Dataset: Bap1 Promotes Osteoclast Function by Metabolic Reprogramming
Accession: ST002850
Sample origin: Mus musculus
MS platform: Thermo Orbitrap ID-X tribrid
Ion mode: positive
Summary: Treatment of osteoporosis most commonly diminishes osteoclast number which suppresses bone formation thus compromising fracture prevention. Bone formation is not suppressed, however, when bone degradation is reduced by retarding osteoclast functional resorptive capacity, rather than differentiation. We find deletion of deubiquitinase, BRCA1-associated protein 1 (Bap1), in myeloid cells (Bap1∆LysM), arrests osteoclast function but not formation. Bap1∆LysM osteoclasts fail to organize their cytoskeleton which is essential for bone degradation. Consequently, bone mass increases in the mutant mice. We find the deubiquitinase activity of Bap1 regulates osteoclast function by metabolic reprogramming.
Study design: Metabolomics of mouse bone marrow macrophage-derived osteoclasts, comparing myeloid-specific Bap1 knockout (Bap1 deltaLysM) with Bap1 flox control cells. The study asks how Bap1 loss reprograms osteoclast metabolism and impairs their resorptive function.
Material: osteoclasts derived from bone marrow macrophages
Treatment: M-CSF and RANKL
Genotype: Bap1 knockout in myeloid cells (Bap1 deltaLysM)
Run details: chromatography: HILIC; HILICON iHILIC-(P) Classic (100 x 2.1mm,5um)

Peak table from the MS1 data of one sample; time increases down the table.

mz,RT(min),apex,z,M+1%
150.103,0.55,3.6e3,-,-
88.112,0.58,3.2e4,-,-
123.100,0.58,2.8e4,-,-
114.091,0.58,1.8e4,-,-
180.138,0.58,7.5e3,-,-
327.217,0.58,6.5e3,-,-
76.039,0.58,6.5e3,-,-
159.117,0.58,5.1e3,-,-
308.207,0.58,4.8e3,-,-
92.033,0.61,8.1e3,-,-
156.077,0.61,7.8e3,-,-
434.038,0.61,5.9e3,-,-
89.035,0.61,5.1e3,-,-
90.021,0.61,4.9e3,-,-
176.093,0.65,6.3e4,-,-
214.144,0.65,3.1e4,-,-
116.107,0.65,1.4e4,-,-
108.056,0.65,1.2e4,-,-
191.104,0.65,8.9e3,-,-
209.154,0.65,8.4e3,-,-
133.101,0.65,6.2e3,-,-
144.102,0.65,5.5e3,-,-
99.057,0.65,5.3e3,-,-
169.134,0.65,5.0e3,-,-
269.211,0.65,4.6e3,-,-
87.067,0.65,4.2e3,-,-
256.154,0.65,3.7e3,-,-
114.066,0.68,1.5e5,-,-
125.071,0.68,9.0e4,1,7
104.037,0.68,6.2e4,-,-
166.097,0.68,5.7e4,-,-
104.107,0.68,3.7e4,-,-
170.118,0.68,3.6e4,-,-
106.053,0.68,3.5e4,-,-
130.159,0.68,3.0e4,-,-
151.087,0.68,2.3e4,-,-
129.102,0.68,1.8e4,-,-
112.051,0.68,1.7e4,-,-
134.071,0.68,1.6e4,-,-
602.369,0.68,1.6e4,-,-
120.066,0.68,1.6e4,-,-
174.077,0.68,1.5e4,-,-
329.157,0.68,1.1e4,-,-
362.217,0.68,9.5e3,-,-
438.379,0.68,8.0e3,-,-
645.411,0.68,7.0e3,-,-
154.061,0.68,6.6e3,-,-
246.243,0.68,6.4e3,-,-
210.113,0.68,6.3e3,-,-
343.173,0.68,6.0e3,-,-
93.034,0.68,5.9e3,-,-
300.129,0.68,5.9e3,-,-
269.138,0.68,5.9e3,-,-
212.165,0.68,4.8e3,-,-
406.243,0.68,4.7e3,-,-
161.071,0.68,3.9e3,-,-
304.176,0.68,3.9e3,-,-
135.080,0.68,3.7e3,-,-
104.071,0.71,8.5e4,-,-
136.062,0.71,7.9e4,-,-
99.055,0.71,7.3e4,-,-
247.167,0.71,6.9e4,-,-
81.045,0.71,4.9e4,-,-
165.113,0.71,3.7e4,-,-
296.258,0.71,2.7e4,-,-
386.254,0.71,1.8e4,-,-
126.055,0.71,1.6e4,-,-
172.116,0.71,1.4e4,-,-
186.112,0.71,1.3e4,-,-
159.113,0.71,1.2e4,-,-
280.264,0.71,1.2e4,-,-
129.077,0.71,1.1e4,-,-
513.945,0.71,7.8e3,-,-
283.175,0.71,7.4e3,-,-
135.055,0.71,7.1e3,-,-
330.140,0.71,6.1e3,-,-
410.238,0.71,5.6e3,-,-
329.196,0.71,5.3e3,-,-
183.113,0.71,4.8e3,-,-
182.092,0.71,4.1e3,-,-
115.087,0.74,3.0e4,-,-
120.056,0.74,1.2e4,-,-
194.118,0.74,1.1e4,-,-
169.086,0.74,1.1e4,-,-
168.077,0.74,1.1e4,-,-
109.065,0.74,1.0e4,-,-
125.096,0.74,7.4e3,-,-
107.086,0.74,5.8e3,-,-
434.275,0.74,4.7e3,-,-
123.080,0.77,1.1e5,-,-
102.128,0.77,6.5e4,-,-
97.065,0.77,3.6e4,-,-
165.091,0.77,9.6e3,-,-
336.202,0.80,2.3e4,-,-
383.218,0.80,1.9e4,-,-
415.212,0.80,1.3e4,-,-
475.297,0.83,1.6e5,1,21
864.574,0.83,1.3e5,1,61
796.570,0.83,1.2e5,-,-
775.549,0.83,9.5e4,1,58
858.528,0.83,8.6e4,1,65
387.289,0.83,7.0e4,-,-
821.532,0.83,6.1e4,-,-
821.583,0.83,5.6e4,-,-
778.560,0.83,5.1e4,1,38
783.565,0.83,4.3e4,-,-
823.598,0.83,3.6e4,-,-
714.507,0.83,3.3e4,-,-
798.584,0.83,3.1e4,-,-
803.520,0.83,2.8e4,-,-
843.516,0.83,2.1e4,-,-
830.590,0.83,1.7e4,-,-
813.575,0.86,1.5e5,-,-
834.528,0.86,1.5e5,1,47
372.293,0.86,1.3e5,-,-
462.173,0.86,1.2e5,-,-
344.262,0.86,1.1e5,1,29
360.257,0.86,1.1e5,-,-
811.559,0.86,9.5e4,-,-
316.231,0.86,8.1e4,-,-
542.196,0.86,7.8e4,-,-
576.330,0.86,6.2e4,-,-
577.519,0.86,6.2e4,-,-
530.288,0.86,5.6e4,-,-
547.314,0.86,4.7e4,-,-
785.544,0.86,4.7e4,-,-
826.559,0.86,4.5e4,-,-
809.544,0.86,4.4e4,-,-
509.287,0.86,4.1e4,-,-
342.246,0.86,4.0e4,-,-
819.566,0.86,4.0e4,-,-
93.173,0.86,3.9e4,-,-
545.335,0.86,3.9e4,-,-
789.576,0.86,3.4e4,-,-
363.290,0.86,2.9e4,-,-
701.231,0.86,2.8e4,-,-
603.535,0.86,2.5e4,-,-
782.497,0.86,2.5e4,-,-
575.345,0.86,2.4e4,-,-
802.559,0.86,2.2e4,-,-
93.284,0.86,1.5e4,-,-
424.363,0.86,1.4e4,-,-
784.512,0.89,1.5e5,1,40
786.528,0.89,1.3e5,1,50
928.590,0.89,1.3e5,1,50
493.292,0.89,1.2e5,1,28
880.588,0.89,1.1e5,-,-
760.512,0.89,1.1e5,1,50
900.559,0.89,1.1e5,1,46
808.512,0.89,9.5e4,1,46
559.303,0.89,7.8e4,-,-
734.497,0.89,7.7e4,1,40
824.544,0.89,7.4e4,1,60
627.535,0.89,7.2e4,1,42
930.605,0.89,7.1e4,1,66
528.330,0.89,6.9e4,1,37
485.287,0.89,6.2e4,-,-
798.528,0.89,6.1e4,1,65
386.272,0.89,5.7e4,-,-
539.277,0.89,5.5e4,-,-
625.519,0.89,5.4e4,-,-
337.274,0.89,5.2e4,-,-
926.574,0.89,4.2e4,-,-
313.274,0.89,3.9e4,-,-
425.185,0.89,3.7e4,-,-
874.544,0.89,3.4e4,-,-
311.258,0.89,2.9e4,-,-
850.560,0.89,2.8e4,-,-
105.070,0.89,1.4e4,-,-
392.186,0.91,1.2e5,-,-
204.105,0.91,1.2e5,-,-
375.159,0.91,8.1e4,-,-
852.559,0.91,5.0e4,-,-
297.243,0.91,4.1e4,-,-
357.149,0.91,4.0e4,-,-
854.575,0.91,3.5e4,-,-
451.342,0.91,2.7e4,-,-
753.448,0.94,1.1e5,-,-
233.117,0.94,1.1e5,-,-
450.270,0.94,1.0e5,-,-
518.324,0.94,4.9e4,-,-
562.351,0.94,4.6e4,-,-
544.340,0.94,3.5e4,-,-
194.085,0.94,3.2e4,-,-
574.387,0.94,2.4e4,-,-
621.303,0.97,1.6e5,-,-
361.274,0.97,7.4e4,-,-
341.305,0.97,5.3e4,-,-
572.298,0.97,4.9e4,-,-
804.591,1.02,1.5e5,-,-
202.078,1.05,2.6e3,-,-
359.204,1.08,1.6e5,-,-
118.065,1.08,1.3e5,-,-
91.054,1.08,1.3e5,-,-
754.573,1.11,1.4e5,-,-
861.619,1.11,1.2e5,-,-
89.843,1.11,1.1e5,-,-
87.176,1.11,1.0e5,-,-
732.590,1.11,9.5e4,-,-
864.646,1.11,9.1e4,-,-
390.212,1.11,7.2e4,-,-
528.272,1.14,1.6e5,-,-
86.953,1.14,1.6e5,-,-
752.522,1.14,1.5e5,1,54
87.063,1.14,1.5e5,-,-
798.564,1.14,1.4e5,-,-
742.575,1.14,1.4e5,1,52
84.510,1.14,1.3e5,-,-
81.506,1.14,1.3e5,-,-
828.555,1.14,1.2e5,-,-
228.196,1.14,1.1e5,-,-
288.253,1.14,9.4e4,-,-
90.066,1.14,8.3e4,-,-
309.227,1.14,7.9e4,-,-
730.573,1.14,7.0e4,-,-
90.067,1.14,6.2e4,-,-
81.395,1.16,1.6e5,-,-
441.208,1.16,9.7e4,-,-
84.286,1.16,9.2e4,-,-
717.526,1.16,8.3e4,-,-
81.507,1.16,7.9e4,-,-
87.064,1.16,6.9e4,-,-
254.248,1.16,6.7e4,-,-
87.401,1.16,6.5e4,-,-
265.164,1.16,6.1e4,-,-
87.177,1.16,5.6e4,-,-
270.191,1.19,1.5e5,-,-
648.424,1.19,1.3e5,-,-
115.075,1.19,1.2e5,-,-
556.340,1.19,9.7e4,-,-
251.139,1.19,8.5e4,-,-
268.175,1.22,1.6e5,-,-
316.223,1.22,1.3e5,-,-
286.310,1.22,1.2e5,-,-
678.471,1.22,1.1e5,-,-
620.393,1.22,1.1e5,-,-
673.528,1.22,9.5e4,-,-
548.335,1.22,5.1e4,-,-
247.166,1.25,1.4e5,-,-
422.348,1.25,1.3e5,-,-
416.355,1.25,1.2e5,-,-
580.361,1.25,1.1e5,-,-
132.102,1.25,9.1e4,-,-
90.091,1.25,7.3e4,-,-
86.096,1.28,5.9e4,-,-
506.360,1.30,1.3e5,-,-
536.371,1.30,1.2e5,-,-
383.229,1.30,1.1e5,-,-
402.235,1.33,1.2e5,-,-
494.361,1.33,8.2e4,-,-
104.037,1.33,7.1e4,-,-
104.071,1.42,1.5e5,-,-
176.093,1.42,1.1e5,-,-
131.118,1.42,7.5e4,-,-
804.674,1.45,1.5e5,-,-
357.213,1.45,9.3e4,-,-
260.161,1.45,8.4e4,-,-
125.071,1.47,1.3e5,-,-
132.056,1.47,6.5e4,-,-
90.055,1.53,7.5e4,-,-
837.619,1.53,5.9e4,-,-
772.585,1.53,5.0e4,-,-
576.466,1.56,5.0e4,-,-
796.615,1.56,4.3e4,-,-
764.522,1.56,2.7e4,-,-
179.107,1.56,2.5e4,-,-
298.274,1.56,2.3e4,-,-
120.066,1.59,1.4e5,-,-
606.391,1.59,3.9e4,-,-
190.107,1.59,3.8e4,-,-
299.094,1.59,2.7e4,-,-
386.254,1.59,2.1e4,-,-
120.081,1.59,2.0e4,-,-
122.060,1.62,8.6e4,-,-
262.238,1.62,8.6e4,-,-
402.071,1.62,3.1e4,-,-
752.557,1.62,2.6e4,-,-
246.145,1.62,2.3e4,-,-
498.346,1.62,1.9e4,-,-
147.113,1.62,1.4e4,-,-
136.076,1.62,1.2e4,-,-
221.121,1.65,1.0e5,-,-
207.124,1.65,1.0e5,-,-
94.065,1.65,5.1e4,-,-
167.081,1.65,3.0e4,-,-
127.087,1.65,1.5e4,-,-
144.066,1.68,1.1e5,-,-
105.045,1.68,7.9e4,-,-
101.060,1.68,2.3e4,-,-
290.160,1.68,1.3e4,-,-
239.114,1.68,1.2e4,-,-
180.032,1.71,1.3e5,-,-
148.097,1.71,9.9e4,-,-
147.076,1.71,5.7e4,-,-
102.055,1.71,3.1e4,-,-
152.071,1.71,2.9e4,-,-
84.044,1.71,2.7e4,-,-
146.081,1.71,2.7e4,-,-
426.235,1.71,2.1e4,-,-
722.512,1.71,1.9e4,-,-
112.076,1.71,1.6e4,-,-
295.190,1.71,1.4e4,-,-
122.098,1.71,1.3e4,-,-
274.140,1.71,1.3e4,-,-
101.107,1.71,1.1e4,-,-
343.198,1.71,1.1e4,-,-
151.112,1.71,1.1e4,-,-
171.076,1.74,1.0e5,-,-
110.071,1.74,5.6e4,-,-
118.065,1.74,3.8e4,-,-
178.053,1.74,3.7e4,-,-
88.112,1.74,3.4e4,-,-
231.055,1.74,1.8e4,-,-
69.045,1.74,1.7e4,-,-
269.175,1.74,1.4e4,-,-
820.621,1.74,1.2e4,-,-
392.228,1.74,1.2e4,-,-
388.254,1.74,9.8e3,-,-
305.124,1.77,1.0e5,-,-
235.119,1.77,4.4e4,-,-
91.054,1.77,3.7e4,-,-
317.182,1.77,1.7e4,-,-
166.086,1.77,1.3e4,-,-
139.112,1.77,1.1e4,-,-
218.211,1.80,1.6e5,-,-
74.096,1.80,1.4e5,-,-
286.310,1.80,1.4e5,1,21
167.093,1.80,7.6e4,-,-
272.160,1.80,4.1e4,-,-
86.060,1.80,3.4e4,-,-
156.066,1.80,2.7e4,-,-
187.108,1.80,2.1e4,-,-
114.055,1.80,1.9e4,-,-
434.196,1.80,1.0e4,-,-
150.091,1.80,1.0e4,-,-
114.066,1.83,1.2e5,-,-
162.076,1.83,1.2e5,-,-
170.092,1.83,8.6e4,-,-
111.055,1.83,3.0e4,-,-
375.098,1.83,2.3e4,-,-
136.112,1.83,2.1e4,-,-
440.250,1.83,1.7e4,-,-
276.126,1.83,1.5e4,-,-
193.108,1.83,1.5e4,-,-
346.222,1.83,1.3e4,-,-
188.070,1.83,1.2e4,-,-
279.134,1.83,1.1e4,-,-
212.128,1.83,1.0e4,-,-
121.051,1.83,9.8e3,-,-
630.854,1.83,9.7e3,-,-
309.127,1.86,9.2e4,1,19
250.093,1.86,2.7e4,-,-
282.120,1.86,2.0e4,-,-
111.080,1.86,1.9e4,-,-
346.035,1.86,1.7e4,-,-
329.009,1.86,1.7e4,-,-
356.116,1.86,1.6e4,-,-
127.050,1.86,1.5e4,-,-
149.082,1.86,1.5e4,-,-
332.316,1.86,1.4e4,-,-
108.068,1.86,1.4e4,-,-
148.087,1.86,1.4e4,-,-
237.135,1.86,1.2e4,-,-
271.154,1.86,1.2e4,-,-
120.056,1.86,1.2e4,-,-
313.176,1.86,8.6e3,-,-
154.017,1.89,1.2e5,-,-
83.060,1.89,9.5e4,-,-
288.290,1.89,6.2e4,1,23
141.113,1.89,5.1e4,-,-
353.112,1.89,4.2e4,-,-
324.053,1.89,3.8e4,-,-
341.080,1.89,3.2e4,-,-
159.076,1.89,2.6e4,-,-
388.219,1.89,2.4e4,-,-
239.139,1.89,2.0e4,-,-
303.166,1.89,1.3e4,-,-
412.210,1.89,1.3e4,-,-
108.056,1.89,1.2e4,-,-
208.127,1.89,1.1e4,-,-
157.086,1.89,1.1e4,-,-
253.143,1.89,8.4e3,-,-
126.022,1.92,5.7e4,-,-
175.999,1.92,3.8e4,-,-
160.097,1.92,3.1e4,-,-
414.235,1.92,2.4e4,-,-
329.182,1.92,2.2e4,-,-
269.124,1.92,1.9e4,-,-
308.207,1.92,1.9e4,-,-
320.207,1.92,1.7e4,-,-
146.027,1.92,1.6e4,-,-
142.086,1.92,1.6e4,-,-
355.112,1.95,6.7e4,-,-
186.087,1.95,6.6e4,-,-
195.088,1.95,3.4e4,-,-
160.043,1.95,3.2e4,-,-
164.038,1.95,3.0e4,-,-
303.067,1.95,2.3e4,-,-
355.123,1.95,2.0e4,-,-
285.290,1.95,1.8e4,-,-
